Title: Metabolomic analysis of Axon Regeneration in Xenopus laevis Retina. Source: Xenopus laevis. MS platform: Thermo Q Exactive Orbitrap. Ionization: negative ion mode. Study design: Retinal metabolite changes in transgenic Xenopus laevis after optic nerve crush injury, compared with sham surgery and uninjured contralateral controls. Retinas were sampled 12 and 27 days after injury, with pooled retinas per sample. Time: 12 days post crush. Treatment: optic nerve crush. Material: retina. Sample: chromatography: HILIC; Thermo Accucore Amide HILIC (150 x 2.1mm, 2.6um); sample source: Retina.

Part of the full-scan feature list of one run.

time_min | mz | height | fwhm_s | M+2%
14.16 | 123.9010 | 7.3e4 | 4 | -
14.16 | 167.8359 | 5.9e4 | 9 | -
14.16 | 257.0529 | 5.9e4 | 15 | 31
14.16 | 119.0338 | 5.7e4 | 5 | -
14.16 | 135.8938 | 5.5e4 | 4 | 38
14.16 | 115.9195 | 5.4e4 | 5 | -
14.16 | 148.0064 | 5.0e4 | 9 | -
14.16 | 421.2268 | 4.8e4 | 14 | -
14.16 | 155.8647 | 4.6e4 | 4 | -
14.16 | 128.9585 | 4.6e4 | 6 | -
14.16 | 180.9724 | 4.2e4 | 4 | -
14.16 | 169.8327 | 4.2e4 | 14 | -
14.16 | 129.9747 | 3.8e4 | 4 | -
14.16 | 136.8609 | 3.6e4 | 4 | -
14.16 | 257.8192 | 3.6e4 | 4 | -
14.16 | 307.9901 | 3.5e4 | 10 | 28
14.16 | 166.9148 | 3.5e4 | 9 | -
14.16 | 155.8732 | 3.4e4 | 7 | -
14.16 | 382.1636 | 3.4e4 | 16 | -
14.16 | 127.0002 | 3.3e4 | 4 | -
14.16 | 255.8221 | 3.3e4 | 4 | -
14.16 | 146.9650 | 3.1e4 | 5 | -
14.16 | 135.9700 | 3.1e4 | 14 | -
14.16 | 125.8992 | 3.1e4 | 4 | -
14.16 | 236.0868 | 3.0e4 | 16 | -
14.16 | 207.8363 | 3.0e4 | 4 | -
14.16 | 116.0028 | 2.9e4 | 6 | -
14.16 | 248.9604 | 2.8e4 | 4 | -
14.16 | 172.0833 | 2.7e4 | 6 | -
14.16 | 182.0219 | 2.6e4 | 4 | -
14.16 | 119.9459 | 2.6e4 | 4 | -
14.16 | 125.8980 | 2.3e4 | 4 | -
14.16 | 190.8940 | 2.1e4 | 12 | -
14.16 | 278.0731 | 2.1e4 | 4 | -
14.16 | 117.9998 | 2.1e4 | 6 | -
14.16 | 280.0702 | 2.0e4 | 8 | -
14.16 | 197.0379 | 1.9e4 | 4 | -
14.16 | 199.0350 | 1.8e4 | 8 | -
14.16 | 164.8352 | 1.8e4 | 8 | -
14.16 | 156.0558 | 1.8e4 | 5 | -
14.16 | 168.9118 | 1.7e4 | 12 | -
14.16 | 145.9227 | 1.7e4 | 10 | -
14.16 | 171.8312 | 1.7e4 | 9 | -
14.16 | 211.9729 | 1.7e4 | 5 | -
14.16 | 158.9382 | 1.7e4 | 4 | -
14.16 | 252.1087 | 1.6e4 | 15 | -
14.16 | 162.9020 | 1.6e4 | 21 | -
14.16 | 167.9310 | 1.5e4 | 8 | -
14.16 | 325.1843 | 1.5e4 | 14 | -
14.16 | 138.8591 | 1.5e4 | 4 | -
14.16 | 170.9434 | 1.4e4 | 6 | -
14.16 | 142.9088 | 1.4e4 | 4 | -
14.16 | 240.0046 | 1.4e4 | 7 | -
14.16 | 311.1688 | 1.3e4 | 19 | -
14.16 | 163.9878 | 1.3e4 | 7 | -
14.16 | 174.8388 | 1.2e4 | 9 | -
14.16 | 224.0770 | 1.2e4 | 20 | -
14.16 | 70.9447 | 1.2e4 | 6 | -
14.16 | 118.9297 | 1.1e4 | 5 | -
14.16 | 164.8991 | 1.1e4 | 14 | -
14.16 | 159.8443 | 1.1e4 | 7 | -
14.16 | 197.8028 | 1.1e4 | 9 | -
14.16 | 161.8413 | 1.1e4 | 9 | -
14.16 | 209.8333 | 1.1e4 | 5 | -
14.16 | 127.8962 | 1.1e4 | 7 | -
14.16 | 282.0673 | 1.1e4 | 5 | -
14.16 | 184.0189 | 1.0e4 | 5 | -
14.18 | 182.9879 | 1.1e4 | 22 | -
14.20 | 144.9224 | 5.7e4 | 6 | -
14.20 | 172.0841 | 1.3e4 | 9 | -
14.27 | 198.8078 | 1.9e4 | 5 | -
14.27 | 172.0916 | 1.0e4 | 23 | -
14.30 | 144.9224 | 7.5e4 | 8 | -
14.30 | 160.8410 | 6.6e4 | 12 | -
14.30 | 162.8380 | 5.7e4 | 4 | -
14.30 | 158.9901 | 3.1e4 | 8 | -
14.30 | 180.9723 | 2.4e4 | 4 | -
14.30 | 164.8351 | 2.1e4 | 4 | -
14.30 | 129.9747 | 2.1e4 | 7 | -
14.30 | 127.0001 | 1.7e4 | 4 | -
14.30 | 136.8609 | 1.7e4 | 8 | -
14.30 | 197.8023 | 1.6e4 | 5 | -
14.30 | 179.8916 | 1.3e4 | 9 | -
14.30 | 248.9604 | 1.3e4 | 8 | -
14.30 | 195.8052 | 1.2e4 | 5 | -
14.30 | 142.9088 | 1.2e4 | 8 | -
14.30 | 189.9204 | 1.1e4 | 7 | -
14.34 | 82.9528 | 1.8e5 | 6 | -
14.34 | 80.9735 | 1.4e5 | 10 | -
14.35 | 132.8668 | 1.5e5 | 7 | -
14.35 | 134.8638 | 9.5e4 | 7 | -
14.35 | 119.0338 | 3.0e4 | 7 | -
14.35 | 128.9585 | 2.1e4 | 8 | -
14.35 | 92.9267 | 1.9e4 | 4 | -
14.35 | 102.9556 | 1.6e4 | 3 | -
14.35 | 119.9458 | 1.5e4 | 8 | -
14.35 | 146.9650 | 1.5e4 | 8 | -
14.35 | 94.9238 | 1.1e4 | 4 | -
14.37 | 105.0181 | 1.4e5 | 4 | -
14.37 | 193.8150 | 1.3e5 | 8 | -
